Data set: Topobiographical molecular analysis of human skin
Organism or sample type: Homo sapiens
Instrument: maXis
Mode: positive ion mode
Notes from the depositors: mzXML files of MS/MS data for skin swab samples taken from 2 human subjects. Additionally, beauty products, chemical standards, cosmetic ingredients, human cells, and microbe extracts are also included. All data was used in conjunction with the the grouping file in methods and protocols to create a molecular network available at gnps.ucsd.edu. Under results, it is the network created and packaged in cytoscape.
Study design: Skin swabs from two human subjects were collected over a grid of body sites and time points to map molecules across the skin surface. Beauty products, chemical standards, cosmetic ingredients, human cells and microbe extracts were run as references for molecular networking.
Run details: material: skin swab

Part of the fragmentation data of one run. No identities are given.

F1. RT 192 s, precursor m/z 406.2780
>20%: 133.0861; 155.0989; 177.1113; 199.1260; 221.1379; 243.1504; 265.1646; 309.1908. 5-20%: 89.0633; 102.0670; 111.0725; 124.0781; 175.0921; 266.1730; 323.1231; 353.2304; 362.2160; 387.1550.

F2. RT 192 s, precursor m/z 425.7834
>20%: 406.2454; 414.7595; 415.2616; 417.2384; 417.7380. 5-20%: 133.0850; 177.1132; 218.1038; 243.1448; 254.1444; 276.1526; 320.1835; 406.7459; 415.7651; 418.2393; 423.2794; 423.7747; 424.2758.

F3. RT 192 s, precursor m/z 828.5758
>20%: 126.0611; 151.0383; 170.0952; 187.1101; 229.0857; 233.1240; 251.0300; 273.0274; 396.0948; 496.2871; 546.6425; 549.1616; 579.1014; 611.2546; 618.0941; 811.4832; 812.4996; 825.9672.

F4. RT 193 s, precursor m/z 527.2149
>20%: 181.0495; 185.0805; 343.1018. 5-20%: 125.0592; 153.0546; 154.0595; 182.0538; 186.0832; 199.0610; 325.0922.

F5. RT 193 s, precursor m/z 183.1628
>20%: 156.1383. 5-20%: 107.0904; 122.9043; 123.0454; 123.0807; 145.0210; 153.0487; 157.1409; 163.1147; 171.0586; 172.0586; 176.0986; 181.0519.

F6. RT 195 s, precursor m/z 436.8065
>20%: 133.0862; 177.1107; 199.1260; 221.1371; 243.1513; 254.1413; 428.2612; 428.7614; 429.2574. 5-20%: 134.0874; 155.0988; 188.1009; 210.1183; 232.1278; 265.1652; 309.1954; 353.2166; 435.2278.

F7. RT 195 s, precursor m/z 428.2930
>20%: 133.0855; 155.0976; 177.1130; 199.1248; 221.1362; 243.1527; 265.1644; 287.1735. 5-20%: 102.0683; 115.0734; 124.0805; 134.0887; 146.0941; 309.1917; 353.2256; 384.2416; 406.2419; 406.7431.

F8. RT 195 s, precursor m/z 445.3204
>20%: 133.0854; 177.1119; 233.0783; 428.2592; 428.7578; 436.7738; 437.2773; 439.2537; 439.7523. 5-20%: 218.1021; 243.1508; 287.1694; 414.7664; 429.2569; 437.7771; 438.2771; 440.2585; 443.1576.

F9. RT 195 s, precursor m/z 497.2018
>20%: 151.0394; 154.0623; 169.0496; 313.0918. 5-20%: 151.0737; 152.0417; 184.0750; 185.0796; 186.0851; 199.0694; 253.0818; 271.0957; 275.0875; 293.0978; 295.0844; 296.0841; 314.0959; 337.1061.

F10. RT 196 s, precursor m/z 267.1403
>20%: 108.0556; 125.0963; 129.0568; 157.0821; 177.0869; 177.7994; 180.1321; 181.1209; 186.0320; 193.1112; 205.0926; 208.1078; 239.0539; 245.0462; 247.0575; 249.1089; 249.1443; 265.1435.

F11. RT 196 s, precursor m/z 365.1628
>20%: 105.0305; 106.0395; 121.0882; 127.0789; 129.0884; 151.0335; 165.1297; 167.0695; 167.1004; 195.0391; 205.1268; 241.1120; 243.1004; 278.1104; 309.1677; 323.1017; 363.1441; 363.1758.

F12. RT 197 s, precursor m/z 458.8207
>20%: 133.0866; 177.1097; 188.1037; 210.1161; 221.1383; 251.1610; 254.1424; 265.1645; 339.7075; 450.2728; 451.2855. 5-20%: 232.1280; 252.1663; 336.0963; 371.1695; 414.7564; 450.7705; 457.1436.

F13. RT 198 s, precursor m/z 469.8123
>20%: 133.0860; 450.2725; 458.7839; 459.2919; 461.2646; 461.7687; 467.2960; 467.8013. 5-20%: 177.1100; 221.1413; 254.1415; 265.1668; 295.6886; 450.7772; 451.2703; 459.7964; 460.2899; 462.2712.

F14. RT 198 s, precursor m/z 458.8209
>20%: 133.0857; 155.0997; 177.1120; 221.1365; 232.1274; 233.0745; 243.1555; 251.1638; 252.1712; 265.1646; 295.6903; 309.1878; 450.2769; 450.7737; 457.2076. 5-20%: 276.1562; 423.2890; 456.2233.

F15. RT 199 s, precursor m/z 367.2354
>20%: 365.1349. 5-20%: 124.0488; 208.0561; 251.1249; 293.1311; 309.1680; 365.1950. <5%: 118.0789; 153.0832; 179.1141; 208.0761; 229.2302; 235.0740; 253.0913; 267.1488; 279.0462; 292.1575; 312.1311.

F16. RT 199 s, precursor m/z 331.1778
>20%: 149.0595; 285.1129; 287.1292. 5-20%: 105.0331; 106.0354; 137.0586; 151.0742; 152.0800; 163.0765; 165.0692; 189.0906; 227.1096; 255.0993; 277.1787; 282.1205; 288.1296; 295.1898; 313.1425.

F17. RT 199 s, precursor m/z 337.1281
>20%: 335.1823. 5-20%: 99.0455; 111.0482; 124.9896; 168.0683; 191.1049; 199.0723; 209.0555; 229.0708; 237.1548; 238.1387; 241.0842; 249.0995; 276.8982; 292.1538; 298.1075; 335.0693; 335.0948.

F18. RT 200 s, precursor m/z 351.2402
>20%: 105.0712; 115.0564; 131.0818; 167.0387; 167.0722; 175.1133; 194.0768; 202.0939; 209.0698; 235.0921; 263.0891; 265.1119; 281.1028; 319.0935; 333.1956; 348.1999; 349.1609; 349.1965.

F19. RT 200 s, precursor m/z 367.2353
>20%: 365.1349. 5-20%: 251.1238; 365.1934.

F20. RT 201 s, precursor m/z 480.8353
>20%: 133.0855; 177.1120; 188.1001; 221.1371; 243.1493; 249.0398; 252.1644; 254.1369; 274.1786; 298.1178; 384.2498; 439.2604; 440.2736; 450.7825; 451.1667; 472.2890; 472.7896; 479.2581.

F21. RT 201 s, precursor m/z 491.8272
>20%: 102.0674; 133.0851; 177.1098; 188.1061; 480.7988; 481.3028; 481.7924; 483.2794; 483.7777; 484.2843; 489.3126; 489.8128; 490.3097. 5-20%: 199.1256; 265.1057; 265.1522; 331.2079; 391.1874.

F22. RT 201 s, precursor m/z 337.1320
>20%: 335.1812. 5-20%: 109.1330; 119.0879; 122.9507; 150.0650; 173.0591; 180.0174; 191.1159; 192.1454; 248.1025; 265.0245; 279.1427; 282.1439; 301.1414; 317.1581; 318.9834; 320.1884; 335.2245.

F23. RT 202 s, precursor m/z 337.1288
>20%: 215.0400; 335.1815. 5-20%: 125.0919; 126.9826; 133.0859; 135.0820; 163.0691; 197.0156; 207.0907; 211.0611; 217.0332; 217.0830; 251.1214; 264.2061; 266.0937; 305.1277; 318.3125; 331.1861.

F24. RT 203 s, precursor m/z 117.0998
>20%: 89.0597; 99.0854; 102.0102.

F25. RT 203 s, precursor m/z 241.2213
>20%: 95.0870; 107.9771; 123.1167; 124.1220; 142.0612; 179.1009; 189.1256; 191.1132; 196.0513; 207.1339; 208.9779; 224.1391; 225.1071; 228.0878; 232.0800; 239.0875; 239.1235; 239.1669.

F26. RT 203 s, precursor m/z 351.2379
>20%: 113.0984; 127.0745; 151.0971; 155.0393; 168.0709; 191.0005; 209.0689; 211.0930; 235.0945; 259.1597; 259.1853; 277.0981; 293.1327; 296.1540; 307.1384; 333.2053; 349.1640; 349.2055.

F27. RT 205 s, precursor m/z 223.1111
>20%: 119.0164; 122.0990; 123.0412; 124.0888; 135.1260; 143.0798; 151.0727; 160.0718; 165.0915; 166.0919; 169.0725; 175.1554; 189.0463; 195.0698; 199.0640; 203.1185; 207.1150; 211.0872.

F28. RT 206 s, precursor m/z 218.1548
>20%: 201.1126. 5-20%: 101.0585; 111.0448; 129.0549; 183.1050; 202.1171. <5%: 120.9963; 137.1001; 203.0674.

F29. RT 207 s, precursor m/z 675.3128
>20%: 151.0390; 169.0500; 313.0927; 365.1375. 5-20%: 152.0401; 163.0751; 170.0521; 181.0476; 182.0554; 221.1204; 314.0950; 315.1011; 327.1576; 335.1832; 337.1044; 345.1672; 363.2145; 552.6728.

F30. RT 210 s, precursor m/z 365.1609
>20%: 123.0831; 139.1120; 149.0996; 160.9875; 165.0909; 193.0975; 193.1528; 234.1302; 243.1051; 253.1516; 259.1384; 263.0796; 277.0936; 317.1396; 354.1543; 357.1504; 363.1771; 363.2134.
